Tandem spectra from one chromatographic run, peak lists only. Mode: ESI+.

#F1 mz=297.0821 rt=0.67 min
strong (>30%): 281.0501 283.0299 284.0305
medium (5-30%): 81.0701 91.0575 95.0856 225.0431 256.9114 265.0240 266.9986 268.0044 282.0569 285.0308
weak (<5%): 83.0864 97.1024 107.0866 109.1023 279.2359

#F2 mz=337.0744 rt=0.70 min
strong (>30%): 337.0740
medium (5-30%): 161.0988 167.8455 176.1396 299.0661 308.9037
weak (<5%): 86.0279 150.0091

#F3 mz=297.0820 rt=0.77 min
strong (>30%): 281.0504 283.0295 284.0305
medium (5-30%): 91.0575 95.0865 225.0430 228.9168 265.0227 267.0031 268.0003 282.0561 285.0290
weak (<5%): 81.0704 274.9230

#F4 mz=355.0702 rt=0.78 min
strong (>30%): 91.0574 161.0964 249.1844 285.0093 355.0700
medium (5-30%): 176.1210 177.0936 299.0662 303.0233
weak (<5%): 90.9774 220.9373 225.0443 268.9828 286.0131 288.9271 304.0228 315.8891 342.9985

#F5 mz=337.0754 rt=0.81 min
strong (>30%): 337.0746
medium (5-30%): 192.9938 308.9068
weak (<5%): 90.9771 133.1712 147.9352 173.0968

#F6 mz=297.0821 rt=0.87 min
strong (>30%): 283.0299
medium (5-30%): 91.0575 225.0469 267.0034 268.0035 281.0556 282.0521 284.0304 285.0312
weak (<5%): 81.0708 265.0227 266.9730 280.9073 282.9854

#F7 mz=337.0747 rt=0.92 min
strong (>30%): 337.0747
weak (<5%): 161.0982 179.0334 308.9014

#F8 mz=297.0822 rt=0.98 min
strong (>30%): 283.0297
medium (5-30%): 91.0574 225.0466 266.9989 268.0039 281.0505 282.0564 284.0304 285.0304
weak (<5%): 265.0245

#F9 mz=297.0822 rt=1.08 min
strong (>30%): 283.0292 284.0306
medium (5-30%): 91.0574 225.0467 266.9987 268.0037 281.0556 282.0561 285.0310
weak (<5%): 81.0703

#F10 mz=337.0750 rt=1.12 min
strong (>30%): 337.0749
weak (<5%): 247.3080 291.2162 297.8377

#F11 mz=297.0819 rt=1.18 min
strong (>30%): 281.0554 283.0297 284.0302
medium (5-30%): 91.0575 225.0467 265.0228 266.9984 268.0042 282.0554 285.0288

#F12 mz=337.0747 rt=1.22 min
strong (>30%): 337.0744
weak (<5%): 100.1123 108.4679 123.6535 137.6872 164.2638 258.3465

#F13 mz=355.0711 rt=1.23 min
strong (>30%): 91.0574 249.1846 285.0091 355.0703
medium (5-30%): 90.9774 161.0962 177.0935 220.9370 268.9810 286.0112 299.0644 303.0240
weak (<5%): 148.1124 157.8197 176.1220 226.0861 287.0122 338.7423

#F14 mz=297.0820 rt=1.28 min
strong (>30%): 281.0497 283.0297
medium (5-30%): 91.0574 225.0429 266.9987 268.0036 282.0557 284.0303 285.0302
weak (<5%): 83.0863

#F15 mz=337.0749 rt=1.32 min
strong (>30%): 337.0742
weak (<5%): 148.8586 193.7907 207.8569 224.9413

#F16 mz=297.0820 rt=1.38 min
strong (>30%): 283.0297
medium (5-30%): 91.0574 225.0437 265.0237 266.9985 268.0047 281.0504 282.0517 284.0305 285.0307
weak (<5%): 83.0860 95.0866

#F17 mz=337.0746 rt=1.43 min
strong (>30%): 337.0747
weak (<5%): 141.3629 174.4312 177.5580 257.2844

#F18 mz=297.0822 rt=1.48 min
strong (>30%): 91.0574 283.0297
medium (5-30%): 225.0437 265.0245 266.9988 268.0041 281.0503 282.0561 284.0308 285.0312

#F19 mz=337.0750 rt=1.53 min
strong (>30%): 337.0747
weak (<5%): 89.5408 124.6263 222.0204 274.4394 297.2922

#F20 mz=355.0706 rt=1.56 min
strong (>30%): 91.0575 161.0966 249.1891 285.0143 355.0702
medium (5-30%): 90.9774 176.1210 177.0925 220.9384 262.0450 268.9808 286.0123 303.0227
weak (<5%): 103.1320 104.9790 160.1272 218.1320 232.9778

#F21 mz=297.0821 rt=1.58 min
strong (>30%): 281.0499 283.0295 284.0302
medium (5-30%): 91.0575 225.0467 265.0249 266.9987 267.9995 282.0568 285.0306

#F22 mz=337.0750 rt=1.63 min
strong (>30%): 337.0745
weak (<5%): 91.9266 112.9201 206.9318 224.9425 259.0495

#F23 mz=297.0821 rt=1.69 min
strong (>30%): 266.9985 281.0506 283.0298 284.0306
medium (5-30%): 91.0574 225.0434 265.0241 267.9996 282.0500 285.0298

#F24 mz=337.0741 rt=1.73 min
strong (>30%): 337.0744
weak (<5%): 80.9498 91.9261 260.2649

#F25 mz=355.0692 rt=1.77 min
strong (>30%): 91.0574 249.1847 285.0093 355.0706
medium (5-30%): 90.9776 161.0985 177.0931 220.9368 268.9807 286.0132 288.9240 299.0654 343.8332
weak (<5%): 250.9474 296.2724

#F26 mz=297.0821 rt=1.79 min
strong (>30%): 283.0296
medium (5-30%): 91.0574 225.0436 265.0239 266.9984 268.0037 281.0502 282.0559 284.0303 285.0301
weak (<5%): 95.0861

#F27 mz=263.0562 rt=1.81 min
strong (>30%): 263.0559
medium (5-30%): 81.0707 82.0227 84.9603 107.0718 134.0728 139.0403 173.1538 178.1358 178.9484 188.1518 222.7494 226.8929 235.9156 237.1047 247.0699

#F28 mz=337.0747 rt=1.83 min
strong (>30%): 337.0746
weak (<5%): 91.9291 95.0871 139.9114 143.1617 283.1390

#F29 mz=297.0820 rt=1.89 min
strong (>30%): 283.0296
medium (5-30%): 91.0575 225.0425 266.9989 268.0027 281.0504 282.0509 284.0303 285.0304
weak (<5%): 109.1019 265.0226

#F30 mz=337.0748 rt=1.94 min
strong (>30%): 337.0742
weak (<5%): 75.7442 84.9609 91.6770 99.4657 149.1002 176.3287 262.4520

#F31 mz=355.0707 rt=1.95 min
strong (>30%): 90.9776 91.0575 161.0961 249.1858 285.0089
medium (5-30%): 177.0932 220.9369 235.9093 245.2065 268.9817 272.0359 286.0136 303.0223

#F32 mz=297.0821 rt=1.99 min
strong (>30%): 281.0505 283.0297 284.0302
medium (5-30%): 91.0575 225.0467 266.9989 268.0033 282.0499 285.0302

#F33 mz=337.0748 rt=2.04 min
strong (>30%): 337.0748
weak (<5%): 86.8958 108.8515 151.1958

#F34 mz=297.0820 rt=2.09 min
strong (>30%): 283.0297 284.0302
medium (5-30%): 91.0574 225.0428 265.0236 266.9990 268.0033 281.0555 282.0504 285.0298
weak (<5%): 83.0861

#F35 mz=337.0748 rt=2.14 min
strong (>30%): 337.0743
weak (<5%): 78.3682 86.6459 108.1621 125.8068 230.3873

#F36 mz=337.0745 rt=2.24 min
strong (>30%): 337.0750
weak (<5%): 76.8788 117.1018 200.1671 258.1348

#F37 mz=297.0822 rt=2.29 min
strong (>30%): 281.0554 283.0296 284.0308
medium (5-30%): 91.0574 95.0861 225.0470 266.9988 268.0036 282.0520 285.0292
weak (<5%): 83.0862 110.0722 228.9161 265.0227

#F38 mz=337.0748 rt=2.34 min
strong (>30%): 337.0742
medium (5-30%): 299.0644
weak (<5%): 110.0728 124.9557 311.7749

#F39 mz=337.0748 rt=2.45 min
strong (>30%): 299.0611 337.0746
medium (5-30%): 80.2375
weak (<5%): 133.3105 156.2663 164.6614

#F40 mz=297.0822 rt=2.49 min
strong (>30%): 232.9280 281.0507 283.0297
medium (5-30%): 81.0708 84.9606 91.0576 176.9401 204.9358 225.0468 250.9387 256.9122 266.9990 268.0019 282.0535 284.0309 285.0308
weak (<5%): 274.9220 279.2348

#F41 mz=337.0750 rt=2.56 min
strong (>30%): 299.0613 337.0752
medium (5-30%): 84.0816 109.9323 134.9068 257.0321 300.0662 311.3001 315.8887

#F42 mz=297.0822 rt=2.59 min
strong (>30%): 232.9284 250.9428 283.0296
medium (5-30%): 84.9603 91.0574 204.9354 222.9469 225.0458 228.9166 256.9124 266.9985 268.0019 274.9233 281.0556 282.0561 284.0305 285.0327
weak (<5%): 176.9403

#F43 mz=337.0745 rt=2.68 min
strong (>30%): 299.0662 337.0741
medium (5-30%): 75.8878 148.0727 148.0839 200.1446 206.9622 283.0329 300.0641 315.8895

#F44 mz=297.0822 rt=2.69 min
strong (>30%): 266.9985 281.0497 283.0295 284.0307
medium (5-30%): 84.9607 91.0574 95.0864 225.0468 232.9285 250.9393 256.9125 275.8812 282.0536 285.0323
weak (<5%): 204.9354 247.8881 268.0040 274.9231

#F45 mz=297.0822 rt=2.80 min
strong (>30%): 283.0294 284.0302
medium (5-30%): 84.9606 91.0575 225.0468 232.9281 250.9379 256.9105 267.0032 268.0040 281.0503 282.0536 285.0315
weak (<5%): 81.0705 95.0861 204.9349 265.0220 279.2362

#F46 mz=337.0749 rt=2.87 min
strong (>30%): 299.0618 337.0738
medium (5-30%): 84.0814 227.0630 300.0647
weak (<5%): 110.0728 198.9072

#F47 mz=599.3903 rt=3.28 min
strong (>30%): 102.0914 216.1232 599.3911
medium (5-30%): 84.0818 123.1170 159.0665 184.1721 202.1100 298.2061 385.2763
weak (<5%): 81.0708 103.0952 115.0400 415.1928 416.2349 425.4142

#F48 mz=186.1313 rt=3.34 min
strong (>30%): 79.0212 93.0367 95.0159 162.9675 163.1150
medium (5-30%): 75.0263 100.9671 107.0523 115.9541 116.9632 118.9788 119.9752 132.9569 133.9648 134.9741 145.1044 150.9675 164.1171

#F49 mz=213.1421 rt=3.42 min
strong (>30%): 213.1419
medium (5-30%): 129.0479 131.0272 145.0428 179.0996 195.1312 197.1105
weak (<5%): 81.0701 88.0758 95.0157 95.0855 113.0164 121.1012 146.0432 147.0220 180.1015 196.1334 198.1130

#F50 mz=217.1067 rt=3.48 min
strong (>30%): 111.0441 155.0703 173.0809 217.1098
medium (5-30%): 83.0493 89.0599 101.0599 129.0544 141.0925 156.0760 172.9526 174.0868 183.1042 184.9590 190.9654 194.9407 199.0993 212.9515

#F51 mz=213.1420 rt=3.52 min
strong (>30%): 213.1419
medium (5-30%): 129.0479 131.0272 145.0428 195.1312 197.1106
weak (<5%): 95.0159 113.0165 130.0489 146.0436 147.0221 179.0998 196.1333 198.1130

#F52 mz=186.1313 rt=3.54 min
strong (>30%): 79.0212 93.0367 95.0159 163.1150
medium (5-30%): 75.0263 77.0056 81.0004 81.0701 107.0524 121.0680 145.1043 162.9677 164.1172 181.1256
weak (<5%): 96.9952 123.1168 132.9570 133.9646

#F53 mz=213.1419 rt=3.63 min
strong (>30%): 213.1417
medium (5-30%): 129.0478 131.0271 145.0428 179.0998 195.1311 197.1105
weak (<5%): 95.0158 113.0164 130.0485 146.0429 147.0220 196.1333 198.1126

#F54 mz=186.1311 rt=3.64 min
strong (>30%): 79.0212 93.0367 95.0159 163.1149
medium (5-30%): 75.0263 77.0056 81.0004 107.0523 145.1043 164.1172 181.1255
weak (<5%): 80.0207 83.0857 96.9952 121.0679 186.1310

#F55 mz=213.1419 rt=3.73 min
strong (>30%): 145.0427 213.1418
medium (5-30%): 129.0478 131.0271 179.0998 195.1311 197.1105
weak (<5%): 95.0159 113.0164 130.0481 146.0427 147.0220 196.1337 198.1129

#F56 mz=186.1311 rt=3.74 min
strong (>30%): 79.0212 93.0367 95.0159 163.1149
medium (5-30%): 75.0263 77.0056 81.0004 107.0523 145.1042 164.1171 181.1254
weak (<5%): 83.0857 96.9952 121.0679

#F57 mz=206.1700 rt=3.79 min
strong (>30%): 84.9598 143.9969 170.1904 206.1673
medium (5-30%): 102.9703 120.9808 125.9863 162.0074
weak (<5%): 149.0598 171.1939

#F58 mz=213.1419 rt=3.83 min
strong (>30%): 213.1418
medium (5-30%): 129.0478 131.0271 145.0428 179.0997 195.1311 197.1106
weak (<5%): 81.0700 88.0758 95.0159 95.0855 113.0165 121.1012 130.0477 146.0434 147.0222 196.1335 198.1130

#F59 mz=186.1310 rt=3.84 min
strong (>30%): 79.0212 93.0367 95.0159 163.1149
medium (5-30%): 75.0263 77.0055 81.0004 107.0523 121.0679 145.1042 164.1172 181.1254
weak (<5%): 83.0856 96.9952 162.9674 186.1308

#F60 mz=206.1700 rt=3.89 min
strong (>30%): 84.9598 143.9968 170.1904 206.1672
medium (5-30%): 102.9703 120.9809 125.9862 162.0077
weak (<5%): 160.0606 171.1940

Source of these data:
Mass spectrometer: Q Exactive
Run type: blank
Project: hair follicles propimycin detection
